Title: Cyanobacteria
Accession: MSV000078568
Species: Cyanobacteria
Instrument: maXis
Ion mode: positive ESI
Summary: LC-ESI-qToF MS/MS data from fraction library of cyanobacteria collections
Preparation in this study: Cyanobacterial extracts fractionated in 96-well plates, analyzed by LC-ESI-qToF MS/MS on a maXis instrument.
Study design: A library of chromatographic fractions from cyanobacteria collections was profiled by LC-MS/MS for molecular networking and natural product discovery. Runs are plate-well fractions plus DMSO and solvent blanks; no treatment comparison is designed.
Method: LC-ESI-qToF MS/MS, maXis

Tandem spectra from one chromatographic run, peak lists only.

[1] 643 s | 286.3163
strong (>30%): 257.246
medium (5-30%): 101.059 121.106 131.104 135.006 135.114 149.094 152.100 163.145 173.149 219.213 220.932 239.156 239.233 243.235 258.246 259.260 275.259 276.251 284.288 284.332 286.312

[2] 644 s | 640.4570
strong (>30%): 129.983 158.963 226.951 283.265 300.967 301.220 332.869 337.141 339.751 355.245 371.195 404.082 421.258 523.866 569.394 570.312 591.311 637.913 637.965 638.471 638.593 638.668

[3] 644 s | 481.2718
strong (>30%): 441.297
medium (5-30%): 226.968 442.298 443.306
weak (<5%): 184.884 185.892 283.204 295.070 315.160 344.145 345.908 371.176 389.178 411.000 413.258 430.708 460.320 471.388 478.315 479.253

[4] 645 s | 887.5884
strong (>30%): 531.238 559.230 591.256 592.261 609.270
medium (5-30%): 217.107 226.950 325.055 441.296 456.294 488.432 499.213 532.247 548.243 550.259 560.232 590.247 608.263 609.385 610.269 825.537 885.497

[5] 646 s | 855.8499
strong (>30%): 441.295
medium (5-30%): 120.990 215.030 226.950 242.927 243.941 247.211 265.968 310.913 367.165 427.287 438.498 442.305 443.304 455.310 524.831 583.878 647.650 719.850 852.622 852.686 853.588

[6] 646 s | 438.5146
strong (>30%): 165.008 212.238 232.982 243.943 258.037 271.319 295.100 315.154 370.111 370.946 371.165 372.139 414.837 419.385
medium (5-30%): 436.345

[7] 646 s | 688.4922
strong (>30%): 233.079 251.092 269.101 308.148 516.325 631.421 684.646 686.453
medium (5-30%): 143.084 177.088 205.087 234.153 262.145 271.075 290.144 300.292 459.268 576.348 628.453 629.451 685.647 686.510

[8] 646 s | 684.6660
strong (>30%): 151.095 158.965 208.951 251.092 264.267 265.263 280.154 282.276 288.124 308.150 309.153 319.311 441.300 514.315 516.329 551.152 574.341 628.461 666.634 667.645 668.646 682.489

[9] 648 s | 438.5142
strong (>30%): 158.974 159.140 225.254 242.289 265.960 301.074 306.067 315.158 323.063 346.322 369.261 371.165 372.180 373.118 383.849 402.248 422.353 436.475
medium (5-30%): 243.303 300.987 306.896 345.208

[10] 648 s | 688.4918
strong (>30%): 244.131 251.092 290.138 325.165 516.331 576.346 628.451 685.433 686.460
medium (5-30%): 188.087 226.952 233.080 262.147 265.269 280.152 282.278 404.201 605.398 629.459 666.649 684.640 685.640

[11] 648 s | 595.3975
strong (>30%): 216.111 219.137 226.954 235.125 258.276 309.145 311.930 320.866 331.161 333.189 347.264 349.269 362.922 378.197 391.934 456.310 547.272 587.151 592.384 593.346 593.382 593.590

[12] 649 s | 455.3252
strong (>30%): 113.094 175.012 199.961 201.155 204.110 216.922 227.094 240.153 255.279 279.159 315.157 317.199 385.180 397.394 408.897 413.264 414.274 415.303 449.260 453.209 453.300 453.522

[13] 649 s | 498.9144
strong (>30%): 226.952 455.315
medium (5-30%): 109.103 141.141 158.964 184.889 227.952 247.092 254.291 294.935 320.148 362.925 366.772 437.228 455.125 456.318 457.319 481.372 495.575 496.312 496.575 497.268

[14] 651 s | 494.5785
strong (>30%): 455.313
medium (5-30%): 116.053 129.989 136.113 156.139 226.953 235.129 242.109 282.317 284.300 289.138 317.196 320.016 362.926 430.913 449.861 456.315 457.136 491.464 492.230
weak (<5%): 243.962 457.246

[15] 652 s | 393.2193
strong (>30%): 121.027 146.029 149.033 158.969 165.086 184.892 226.947 227.956 257.111 271.070 313.175 331.175 349.180 353.174 362.676 368.787 390.242 391.204 391.238

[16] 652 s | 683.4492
strong (>30%): 109.103 226.947 247.158 264.278 270.277 282.281 308.152 315.211 318.310 330.987 400.972 498.337 514.312 519.357 613.347 626.429 648.631 666.633 667.660 681.438 681.549 681.697

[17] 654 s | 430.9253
strong (>30%): 226.952 429.321
medium (5-30%): 127.144 128.950 141.164 149.023 150.127 158.962 215.050 216.093 227.953 243.070 252.891 283.264 294.939 298.824 312.299 362.926 369.265 387.194 428.217 428.707

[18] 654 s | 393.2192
strong (>30%): 123.940 149.026 158.966 209.101 226.955 277.105 280.907 309.107 325.062 376.176 378.182 390.268 391.239 391.367

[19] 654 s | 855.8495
strong (>30%): 226.950 430.911 438.501 441.298 442.300
medium (5-30%): 235.165 243.944 316.222 342.191 372.189 425.512 430.951 439.513 441.395 455.303 456.328 516.330 583.435 583.875 651.878 851.536 853.601

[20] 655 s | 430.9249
strong (>30%): 226.952
medium (5-30%): 149.023 158.966 227.951 228.951 294.938 311.293 362.921 428.232 429.218 429.317
weak (<5%): 90.974 90.987 152.859 185.114 307.189 349.946 361.101 397.239 411.274 415.250 428.292

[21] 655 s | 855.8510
strong (>30%): 226.951 438.501 441.296
medium (5-30%): 150.131 186.130 277.175 315.158 389.857 430.918 439.509 442.302 443.298 447.908 455.312 472.044 473.321 498.901 628.474 719.850 786.510 793.575 852.535

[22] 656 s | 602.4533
strong (>30%): 187.063 189.137 226.952 265.962 284.299 284.817 299.142 327.201 329.242 362.925 378.190 430.920 469.937 488.311 490.313 491.315 495.287 565.646 599.336 599.386 599.900 600.424

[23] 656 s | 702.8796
strong (>30%): 226.952 362.927 430.911 498.899 700.479
medium (5-30%): 122.102 158.962 180.984 223.127 256.126 294.944 300.975 302.138 320.149 321.159 432.928 528.329 529.331 640.453 645.294 699.491 699.989

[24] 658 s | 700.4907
strong (>30%): 226.953 274.142 302.139 320.146 362.926 430.912 640.460
medium (5-30%): 107.078 158.963 201.148 256.137 292.156 302.209 321.150 445.249 455.307 528.331 530.332 566.897 588.350 641.472 698.972

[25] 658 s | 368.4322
strong (>30%): 124.045 222.210 232.974 252.876 283.134 284.932 301.086 301.135 301.213 366.276

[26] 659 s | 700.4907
strong (>30%): 158.966 226.952 320.145 430.913 528.330 640.451
medium (5-30%): 228.135 247.153 256.137 271.073 274.148 302.135 321.152 362.927 498.903 566.884 588.353 589.344 641.448 641.481 697.443 698.462

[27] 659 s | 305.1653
strong (>30%): 212.238 258.978 303.113 303.142

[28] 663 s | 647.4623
strong (>30%): 158.966 226.952 379.922 423.203 430.935 515.892 535.320 536.332 645.384 645.480
medium (5-30%): 186.998 310.906 320.872 362.928 372.179 381.410 405.193 424.207 447.902 531.437 583.399 644.516

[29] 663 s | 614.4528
strong (>30%): 135.002 149.046 158.968 161.082 183.213 311.935 372.173 390.187 426.080 440.344 471.191 502.308 503.315 504.348 576.891 577.373 611.424 611.921
medium (5-30%): 149.095 243.944 284.264 327.097

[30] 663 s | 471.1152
strong (>30%): 116.052 172.116 200.951 468.796 469.283 469.326 469.378
medium (5-30%): 128.141 167.007 174.126 187.055 189.143 197.971 212.027 263.869 286.036 315.159 427.293 427.861 434.190 467.655 468.392

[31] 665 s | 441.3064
strong (>30%): 438.504 439.505
medium (5-30%): 283.278 315.155 371.162 372.156 438.238 439.329
weak (<5%): 110.134 151.130 151.150 171.009 175.035 189.009 217.099 231.988 265.958 286.947 304.973 316.276 389.183 409.268

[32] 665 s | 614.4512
strong (>30%): 390.185 502.311
medium (5-30%): 226.950 254.279 270.979 289.183 362.957 366.884 372.190 373.186 391.196 404.208 446.253 455.305 503.317 558.374 576.866 582.352 587.453 611.415 611.922 612.850

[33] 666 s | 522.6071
strong (>30%): 119.091 122.093 155.065 184.887 205.135 265.961 298.351 312.079 312.230 319.202 320.861 340.916 388.855 454.877 455.313 456.316 464.536 486.290 506.528 520.328 520.375 520.570

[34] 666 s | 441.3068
strong (>30%): 438.503 439.504
medium (5-30%): 127.035 187.107 226.958 315.153 371.163 373.171 437.234 438.243 439.239 439.272
weak (<5%): 190.992 212.236 329.141 370.963 371.300 371.818 401.290 404.388 438.188 439.196

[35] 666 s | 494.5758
strong (>30%): 226.953 242.284 455.311
medium (5-30%): 141.165 166.088 270.316 271.320 294.936 301.145 352.394 355.846 395.161 407.310 427.247 451.961 453.781 456.313 465.798 469.883 479.320 491.371 492.470

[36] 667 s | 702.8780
strong (>30%): 158.964 226.952 362.925 430.912
medium (5-30%): 153.052 216.920 293.163 302.137 320.143 371.154 375.183 431.926 498.903 590.363 641.461 642.451 669.467 669.969 699.406 700.471 700.605 702.880

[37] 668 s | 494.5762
strong (>30%): 226.951 357.155 455.313
medium (5-30%): 135.004 136.114 173.079 188.050 216.917 268.300 270.317 271.081 292.305 300.228 343.221 362.923 427.273 456.318 490.812 491.246 491.309 492.298 492.800

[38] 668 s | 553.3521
strong (>30%): 497.279 498.284 550.628 551.357
medium (5-30%): 189.075 226.947 229.070 235.127 254.287 283.316 416.093 441.212 442.215 499.283 500.293 551.225 551.636 553.356
weak (<5%): 136.114 156.070 171.059 248.309

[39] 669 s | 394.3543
strong (>30%): 134.097 323.264
medium (5-30%): 71.962 107.965 135.102 143.170 151.094 158.964 189.094 197.110 204.094 222.126 226.951 233.157 239.151 239.181 257.080 322.250 325.111 328.225 355.255 392.215

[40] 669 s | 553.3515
strong (>30%): 497.279 498.277 550.626 551.357 551.628
medium (5-30%): 122.099 136.113 226.950 254.282 255.300 263.986 282.314 295.133 385.140 441.218 447.915 499.285 513.275 518.866 523.805 536.644 551.048

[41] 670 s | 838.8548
strong (>30%): 226.952
medium (5-30%): 159.970 250.143 265.971 362.926 385.175 410.160 420.889 430.401 471.095 480.939 498.892 534.912 566.885 634.871 672.252 687.486 702.863 703.875 707.625 833.595 836.775

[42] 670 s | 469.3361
strong (>30%): 116.055 127.145 130.161 172.117 197.933 226.953 252.832 259.120 265.963 329.192 330.899 333.016 337.143 343.118 427.276 466.324 466.504 466.832 467.279 467.317 467.537 467.822

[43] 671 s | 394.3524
strong (>30%): 134.096 149.029 158.961 172.034 184.904 195.065 226.944 254.985 392.324
medium (5-30%): 185.039 209.102 259.065 262.143 271.091 323.258 374.957 392.209

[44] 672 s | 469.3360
strong (>30%): 150.132 158.965 172.116 210.117 226.953 265.963 271.291 298.033 329.160 336.936 428.307 466.319 466.822 467.539
medium (5-30%): 129.985 162.043 221.976 316.161 385.179 399.183 466.217 467.308

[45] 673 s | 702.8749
strong (>30%): 158.963 226.952 430.914 498.897
medium (5-30%): 191.128 219.104 257.107 294.930 362.925 431.267 431.916 444.390 487.306 566.889 634.867 669.461 669.950 698.936 699.004 699.613 700.475 700.957

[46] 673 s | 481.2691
strong (>30%): 441.298 442.298
medium (5-30%): 121.065 204.084 217.106 226.953 243.936 278.103 287.151 312.086 314.091 314.201 331.186 343.134 345.001 353.810 377.227 437.200 441.139 478.295 478.357 478.396

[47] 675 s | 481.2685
strong (>30%): 441.296 442.298 481.262
medium (5-30%): 107.966 123.073 156.143 175.951 187.051 208.959 226.255 226.953 243.938 254.285 256.297 278.103 313.084 314.074 411.347 422.202 441.133 479.284 479.328

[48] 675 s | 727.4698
strong (>30%): 158.960 210.989 226.953 242.930 305.201 423.245 426.967 459.095 515.886 516.926 524.817 570.179 590.901 593.836 685.434 686.434 687.436 695.432 697.427 723.490 724.685 725.438

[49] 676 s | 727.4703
strong (>30%): 727.460
medium (5-30%): 122.098 216.921 226.952 252.870 265.970 283.230 300.919 362.928 385.184 417.895 422.871 430.920 485.267 541.486 542.846 558.795 648.452 685.432 724.425 724.706 725.449

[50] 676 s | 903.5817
strong (>30%): 226.953
medium (5-30%): 181.125 188.084 230.124 270.978 283.262 309.314 311.287 362.931 388.170 422.266 447.917 455.313 469.329 566.897 599.178 634.879 702.859 770.844 771.846 845.544 873.073

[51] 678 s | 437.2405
strong (>30%): 127.112 149.023 151.095 172.116 188.997 216.918 233.000 243.943 261.127 264.058 279.775 286.037 293.298 300.971 301.202 320.005 351.124 371.159 372.160 373.030 406.727 421.262

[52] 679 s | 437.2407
strong (>30%): 437.237
medium (5-30%): 127.146 158.966 167.026 184.890 188.994 204.084 214.126 226.947 239.146 252.875 300.972 320.861 352.221 371.162 435.153 435.245 435.343
weak (<5%): 331.169 344.201 434.276 435.306

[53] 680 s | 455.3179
strong (>30%): 455.314
medium (5-30%): 140.147 181.950 184.894 249.912 317.204 317.980 330.138 364.179 371.154 384.705 388.850 398.169 414.199 414.957 422.207 425.485 452.518 452.554 453.275 453.346 453.525

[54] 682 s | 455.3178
strong (>30%): 455.313
medium (5-30%): 122.097 175.023 207.103 231.085 232.974 270.988 329.162 353.112 372.156 385.182 388.195 413.175 413.270 414.132 452.519 452.804 453.206 453.343 453.523 453.796
weak (<5%): 453.253

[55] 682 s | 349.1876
strong (>30%): 129.985 177.088 197.201 203.142 213.013 281.138 324.016 330.207 347.136 347.221 347.298

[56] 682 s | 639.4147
strong (>30%): 639.406
medium (5-30%): 122.099 148.106 158.965 161.061 164.082 168.021 200.104 256.234 267.085 283.259 310.309 311.293 337.157 362.923 372.252 375.198 439.143 453.198 569.319 624.458 635.572

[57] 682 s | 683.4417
strong (>30%): 683.432
medium (5-30%): 158.964 214.129 225.039 226.954 285.022 301.210 311.963 340.707 341.010 361.114 362.018 429.083 430.099 431.084 538.591 556.330 602.560 613.352 679.469 680.413 681.441

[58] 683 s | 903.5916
strong (>30%): 226.951
medium (5-30%): 269.115 283.275 294.940 321.137 362.925 406.204 430.912 455.317 469.333 498.902 515.888 566.889 634.876 702.859 770.851 843.576 845.537 846.518 899.550 900.592 901.599

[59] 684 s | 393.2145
strong (>30%): 393.209
medium (5-30%): 179.173 226.953 226.980 256.977 260.938 325.056 327.219 391.396
weak (<5%): 305.132 390.258 391.192

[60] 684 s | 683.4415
strong (>30%): 683.433
medium (5-30%): 148.065 149.043 183.059 226.953 245.169 282.280 283.261 347.309 355.071 359.034 362.025 430.919 431.097 447.905 479.329 551.348 601.280 612.423 613.379 681.456 681.568

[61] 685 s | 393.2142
strong (>30%): 124.084 158.961 172.116 194.034 197.232 226.953 257.076 323.211 325.063 334.276 349.174 390.338 390.366 391.198 391.239

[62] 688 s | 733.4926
strong (>30%): 226.954 733.485
medium (5-30%): 127.074 219.064 235.100 236.104 239.106 247.092 253.071 255.933 279.090 299.155 362.926 430.919 467.131 495.554 529.243 602.374 619.421 621.348 673.473 698.984

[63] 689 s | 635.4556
strong (>30%): 158.963 226.951 362.925 430.912 633.434 635.448
medium (5-30%): 124.088 208.121 265.961 283.263 294.939 299.165 307.155 318.314 364.920 467.272 478.349 498.901 521.301 523.330 597.490 598.399
